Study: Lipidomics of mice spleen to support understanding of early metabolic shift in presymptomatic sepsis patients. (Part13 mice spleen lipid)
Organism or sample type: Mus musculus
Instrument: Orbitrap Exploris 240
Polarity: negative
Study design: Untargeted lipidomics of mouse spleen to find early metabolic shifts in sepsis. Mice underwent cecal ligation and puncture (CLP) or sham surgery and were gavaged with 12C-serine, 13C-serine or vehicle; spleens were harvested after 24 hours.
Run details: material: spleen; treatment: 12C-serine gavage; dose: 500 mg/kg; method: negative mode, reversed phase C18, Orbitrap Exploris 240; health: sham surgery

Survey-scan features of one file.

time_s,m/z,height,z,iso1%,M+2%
726,776.559,9.3e5,1,48,-
730,806.591,1.5e6,1,50,15
753,855.659,2.6e6,1,55,-
754,1035.230,1.7e6,1,88,79
754,832.607,1.2e6,1,51,14
756,1046.125,1.9e6,1,73,53
756,1044.126,1.5e6,1,76,-
756,1054.155,1.4e6,1,88,103
767,1011.200,1.5e6,1,91,83
768,1079.187,1.2e6,1,95,101
769,794.570,2.9e6,1,50,14
783,1102.087,1.2e6,1,74,44
783,1100.089,9.7e5,1,89,-
783,1028.192,1.0e6,1,86,84
784,965.195,2.6e6,1,96,86
784,1079.188,1.2e6,1,87,108
784,875.145,9.9e5,1,75,74
789,593.122,9.6e5,1,53,47
790,1180.127,3.4e6,1,71,68
790,1190.158,3.0e6,-,-,-
790,1188.159,2.4e6,-,-,-
790,1178.123,2.0e6,1,116,-
790,1116.271,3.0e6,1,111,107
791,1100.272,7.9e7,1,91,61
791,1099.271,7.1e7,-,-,-
791,239.060,2.1e7,-,-,-
791,223.028,1.9e7,-,-,-
791,1091.241,8.7e6,1,77,58
791,202.079,8.1e6,1,9,-
791,313.078,7.7e6,1,26,15
791,1089.242,6.8e6,1,96,-
791,1169.236,5.2e6,1,104,-
791,387.097,3.9e6,1,32,21
791,240.059,3.3e6,1,14,-
791,224.027,2.6e6,-,-,-
791,203.087,2.5e6,-,-,-
791,241.056,2.1e6,-,-,-
791,1115.210,2.1e6,1,48,81
791,297.047,1.5e6,1,21,-
792,1071.167,3.4e6,1,101,89
792,1167.257,2.2e6,1,98,-
792,1029.156,2.1e6,1,41,-
792,225.025,2.0e6,-,-,-
792,1126.268,1.3e6,1,74,60
792,1125.268,1.1e6,-,-,-
792,800.624,9.1e5,1,59,-
792,965.195,2.3e7,1,90,81
792,875.145,8.1e6,1,78,77
792,744.554,6.4e6,1,46,13
792,1191.158,2.1e6,1,70,37
792,803.105,1.5e6,1,67,54
792,893.155,1.4e6,1,73,78
792,1198.189,1.4e6,1,103,81
793,1189.159,2.1e6,-,-,-
793,1002.172,1.2e6,-,-,-
793,812.542,8.9e5,1,54,-
794,1003.169,1.4e6,1,87,-
796,1011.200,2.5e6,1,92,79
796,778.575,1.4e6,1,44,14
798,1079.188,2.0e6,1,92,-
798,1001.171,1.2e6,-,-,-
798,1082.187,1.1e6,-,-,-
799,852.656,2.2e6,1,62,17
804,1012.201,5.7e6,-,-,-
804,1014.199,3.0e6,-,-,-
804,1088.157,1.3e6,1,87,89
804,1231.203,9.1e5,1,84,-
804,1025.162,2.0e7,1,96,95
804,1116.211,3.1e6,-,-,-
804,1063.136,1.5e6,1,73,48
804,1061.138,1.2e6,1,98,-
804,1119.208,1.2e6,-,-,-
805,778.575,6.4e6,1,48,15
805,1139.154,2.8e6,1,98,103
805,846.562,1.0e6,1,41,-
805,802.575,9.7e5,1,55,-
806,951.234,3.1e6,1,87,83
807,1011.200,6.1e6,-,-,-
807,1013.199,4.9e6,-,-,-
807,1015.198,1.9e6,1,42,24
809,965.195,2.5e7,1,92,86
809,875.145,9.1e6,1,82,71
809,1079.187,5.2e6,1,93,92
809,1003.170,5.0e6,1,60,40
809,1001.171,3.8e6,1,100,-
809,1028.188,2.7e6,1,90,93
809,1102.087,2.4e6,1,79,53
809,1100.089,2.2e6,1,86,-
809,803.105,1.5e6,-,-,-
809,1092.058,1.5e6,1,79,61
809,893.155,1.2e6,1,71,71
809,1110.117,8.8e5,1,90,88
810,1090.060,1.1e6,1,83,-
811,780.590,1.7e6,1,44,14
812,951.234,2.1e7,1,87,80
812,1019.221,5.1e6,1,84,78
812,941.205,3.5e6,1,89,98
812,815.178,1.8e6,-,-,-
812,905.228,1.7e6,1,83,73
812,816.179,1.5e6,1,73,44
812,593.122,9.6e5,-,-,-
812,743.139,9.6e5,1,69,-
813,728.559,1.3e6,1,47,-
814,1109.250,1.6e6,1,102,101
814,1120.143,1.3e6,1,73,-
814,1118.144,9.3e5,1,96,-
815,965.195,2.8e7,1,93,88
815,875.145,1.1e7,1,82,72
815,803.106,1.8e6,1,80,70
815,893.155,1.5e6,-,-,-
815,1011.200,7.6e6,1,96,91
815,894.156,1.4e6,1,87,44
816,925.662,4.3e6,1,52,15
816,778.575,2.8e6,1,54,-
816,1273.208,1.5e6,1,117,81
816,804.590,9.9e5,1,46,-
816,847.645,9.2e5,1,62,50
817,1173.290,7.7e7,1,106,-
817,857.675,2.9e7,1,52,17
817,223.028,2.3e7,-,-,-
817,239.060,2.2e7,-,-,-
817,313.078,1.2e7,1,18,12
817,1165.261,5.9e6,1,80,60
817,202.079,5.5e6,1,12,-
817,1243.260,4.7e6,1,90,89
817,1163.264,3.8e6,1,109,-
817,1241.276,3.1e6,1,90,-
817,225.025,2.8e6,-,-,-
817,1190.281,2.5e6,1,104,-
817,297.047,2.4e6,1,23,14
817,241.056,2.3e6,-,-,-
817,387.097,2.0e6,1,36,15
817,203.087,1.8e6,-,-,-
817,993.650,1.3e6,1,55,-
817,822.600,1.0e6,1,58,-
817,240.059,3.1e6,1,11,-
817,224.027,3.1e6,-,-,-
817,1199.286,1.5e6,1,83,76
817,1085.127,1.2e6,1,84,99
818,831.659,7.0e6,1,49,12
818,1175.183,1.8e6,1,117,-
818,899.646,1.1e6,1,46,-
819,815.178,6.0e6,1,78,67
819,743.139,3.8e6,1,73,57
819,1272.207,1.6e6,-,-,-
819,1262.180,1.3e6,1,125,-
819,905.228,1.1e6,1,84,-
819,1115.211,7.6e6,1,106,107
819,1025.161,4.6e6,1,96,104
819,1029.158,1.6e6,1,54,18
819,1229.205,1.4e6,1,85,93
819,1254.147,1.1e6,1,70,64
820,206.973,1.2e6,-,-,-
826,1019.221,3.2e6,1,87,77
826,815.178,7.5e6,1,80,65
826,905.228,4.7e6,1,78,76
826,593.122,4.4e6,1,60,41
826,941.205,2.6e6,1,86,103
826,1025.160,2.2e6,-,-,-
826,1027.160,2.1e6,1,50,37
826,968.224,1.9e6,1,78,69
826,639.128,1.7e6,1,58,38
826,743.139,1.6e6,1,73,57
826,1218.135,1.3e6,1,102,71
826,1217.134,9.8e5,-,-,-
826,1153.190,9.6e5,-,-,-
830,638.573,1.4e6,1,45,12
830,854.672,9.2e6,1,53,18
830,844.643,2.6e6,1,65,49
830,1169.237,1.2e6,1,106,-
831,965.195,4.1e6,1,90,91
831,922.659,2.0e6,1,64,17
831,1055.245,1.7e6,1,97,94
831,875.145,1.3e6,1,89,76
831,1235.143,1.2e6,1,119,-
831,871.662,1.1e6,1,57,20
831,859.690,1.0e6,1,48,15
832,828.657,3.3e6,1,51,18
832,818.628,9.8e5,1,48,38
833,758.591,1.7e6,1,50,8
834,680.575,3.3e6,1,49,41
834,707.594,2.6e6,1,51,12
834,690.604,9.5e6,1,47,12
835,1336.197,1.2e6,1,104,-
836,743.139,8.2e6,1,69,57
836,965.195,6.6e6,1,92,86
836,1055.245,6.2e6,1,96,94
836,1317.279,3.2e6,1,107,99
836,875.145,1.4e6,1,89,74
836,1326.170,1.1e6,1,117,-
836,1274.306,9.3e5,1,85,56
836,1247.309,4.4e7,1,118,-
836,223.028,1.2e7,-,-,-
836,313.078,8.8e6,1,22,11
836,239.060,8.7e6,-,-,-
836,1239.279,6.0e6,1,79,54
836,1025.161,4.6e6,1,90,93
836,1237.280,3.9e6,1,120,-
836,202.079,3.6e6,1,12,-
836,1264.298,2.3e6,1,111,-
836,297.047,1.8e6,1,21,14
836,1315.295,1.5e6,1,118,-
836,224.027,1.5e6,-,-,-
836,387.097,1.4e6,1,25,9
836,225.025,1.2e6,-,-,-
836,240.059,1.1e6,-,-,-
836,203.087,9.6e5,-,-,-
836,1098.203,9.2e5,1,97,69
837,1116.212,1.1e7,1,98,58
837,1115.212,9.7e6,-,-,-
837,845.675,2.0e6,1,77,18
837,1328.166,1.9e6,1,100,87
837,567.088,1.7e6,1,58,46
837,1338.196,1.6e6,1,89,72
839,1194.161,9.2e5,1,90,69
842,1157.167,1.3e6,1,98,90
842,1055.245,4.8e6,1,102,100
842,1085.128,1.7e6,1,94,97
842,461.116,1.4e6,1,39,31
843,1169.237,1.9e6,1,94,92
843,1093.220,1.6e6,1,70,50
843,1091.221,1.1e6,1,98,-
844,743.139,3.4e6,1,69,53
847,1025.162,2.9e6,1,96,100
847,1117.211,2.8e6,1,68,41
849,842.672,1.4e6,1,50,19
849,1086.129,1.4e6,1,101,63
849,1085.128,1.2e6,-,-,-
850,1207.261,1.3e6,1,72,-
850,1205.261,1.1e6,-,-,-
851,1402.184,1.6e6,1,86,80
851,1400.183,8.8e5,1,124,-
852,1338.318,2.2e6,1,124,-
852,743.139,1.3e6,1,61,49
853,1321.328,3.5e7,1,128,-
853,223.028,1.1e7,-,-,-
853,239.060,6.1e6,-,-,-
853,1313.298,5.3e6,1,84,64
853,313.078,5.2e6,1,26,14
853,1391.304,3.3e6,1,103,85
853,1311.299,3.2e6,1,122,-
853,202.079,2.4e6,1,11,-
853,1389.314,1.5e6,1,131,-
853,297.047,1.4e6,1,24,17
853,224.027,1.3e6,1,10,-
853,387.097,1.3e6,1,28,20
853,225.025,1.0e6,-,-,-
853,240.058,8.9e5,-,-,-
853,859.690,5.8e6,1,50,15
853,927.678,1.0e6,1,52,18
853,1410.216,1.0e6,1,138,-
855,1206.262,1.2e6,-,-,-
856,1159.167,1.0e6,1,67,43
856,1157.167,9.2e5,-,-,-
859,1268.176,1.1e6,1,77,64
863,692.619,2.1e7,1,47,12
863,682.591,7.0e6,1,51,39
863,709.609,5.0e6,1,48,11
863,705.597,1.2e6,1,48,12
863,771.478,9.3e5,1,48,78
863,760.607,3.7e6,1,48,10
864,856.688,4.0e6,1,57,17
864,666.604,2.7e6,1,49,14
864,846.659,1.1e6,1,55,46
864,656.575,1.1e6,1,47,35
865,924.675,1.0e6,1,52,13
866,1217.134,9.2e5,-,-,-
867,1395.347,2.1e7,1,133,-
867,223.028,1.0e7,-,-,-
867,239.060,4.6e6,-,-,-
867,313.078,2.3e6,1,22,13
867,1385.319,2.3e6,1,132,-
867,1465.323,2.0e6,1,125,107
867,1412.335,1.7e6,1,122,-
867,224.027,1.3e6,1,9,-
867,225.025,1.0e6,-,-,-
867,1463.332,1.0e6,1,136,-
867,297.047,9.1e5,-,-,-
868,1218.135,1.1e6,1,105,82
868,202.079,1.1e6,1,15,-
868,1476.206,1.4e6,1,100,89
875,1342.198,9.9e5,1,88,77
880,680.620,1.1e6,1,42,12
880,239.060,2.9e6,-,-,-
880,1459.337,1.5e6,1,134,-
880,1486.353,1.1e6,1,115,-
881,1469.367,1.3e7,1,141,-
881,223.028,7.1e6,-,-,-
881,313.078,1.5e6,1,25,16
881,202.079,9.8e5,1,11,-
881,224.027,9.0e5,1,7,7
886,1248.219,1.3e6,1,117,84
892,1157.167,1.3e6,1,112,-
893,223.028,3.6e6,-,-,-
893,1247.219,1.2e6,-,-,-
894,694.635,2.8e6,1,48,12
905,223.028,2.4e6,-,-,-
910,1421.949,8.8e5,1,85,43
913,1447.965,2.8e6,1,91,42
915,223.028,1.9e6,-,-,-
925,223.028,1.1e6,-,-,-
927,1449.980,1.6e6,1,87,41
1261,452.923,1.3e6,1,11,4
1261,202.079,1.0e6,1,11,-
1262,248.960,1.9e6,1,7,-
1262,316.948,1.8e6,1,9,4
1262,520.910,1.3e6,1,8,4
1262,384.935,1.3e6,1,7,-
1262,588.897,1.2e6,1,13,-
1262,362.941,1.2e6,1,19,14
1263,226.966,9.3e5,1,13,13
1280,249.978,2.0e6,1,7,-
1280,235.926,1.9e6,-,-,-
1280,225.897,1.0e6,-,-,-
1280,239.949,1.0e6,-,-,-
1299,249.978,1.4e6,1,7,-
1299,235.926,1.3e6,1,4,-
